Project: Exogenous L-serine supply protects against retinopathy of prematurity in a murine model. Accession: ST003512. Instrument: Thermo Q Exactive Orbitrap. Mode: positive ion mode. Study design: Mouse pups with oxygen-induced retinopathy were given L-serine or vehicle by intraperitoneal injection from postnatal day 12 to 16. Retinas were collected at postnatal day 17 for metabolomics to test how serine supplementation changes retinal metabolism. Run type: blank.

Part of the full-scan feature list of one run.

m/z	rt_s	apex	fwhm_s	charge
78.3565	1210	6.4e3	47	-
474.8925	1210	6.1e3	22	-
154.1335	1210	5.9e3	102	-
313.2840	1210	5.9e3	12	-
216.0348	1212	1.2e4	246	-
126.0661	1214	5.7e3	18	-
200.0078	1216	6.8e3	113	-
84.6632	1216	6.5e3	8	-
109.0762	1216	6.3e3	16	-
279.2309	1217	6.3e3	74	-
78.9847	1217	6.3e3	55	-
221.8343	1217	5.6e3	123	-
254.9745	1218	3.8e4	235	-
279.0109	1218	1.6e4	248	-
241.0308	1218	1.4e4	221	-
332.9516	1218	1.1e4	99	-
86.1114	1221	1.6e4	29	-
224.0479	1221	8.0e3	30	-
229.1428	1221	6.2e3	61	-
337.9482	1223	7.1e3	12	-
111.0806	1223	6.5e3	77	-
218.0150	1223	5.6e3	25	-
105.9536	1224	4.5e4	12	-
76.0762	1225	2.6e4	37	-
144.9503	1225	2.6e4	12	-
75.0558	1225	8.8e3	21	-
136.1118	1225	6.3e3	18	-
100.0246	1225	6.0e3	14	-
171.0993	1225	5.5e3	19	-
130.9327	1227	1.0e4	215	-
137.1070	1227	5.6e3	33	-
155.0786	1228	1.7e4	29	-
177.0605	1229	5.6e3	14	-
86.0827	1231	1.1e4	14	-
74.1087	1231	1.0e4	16	-
290.8669	1231	6.8e3	51	-
105.9536	1232	4.0e4	8	-
200.0043	1232	6.1e3	15	-
146.9483	1233	1.1e4	12	-
145.0134	1238	2.6e4	36	-
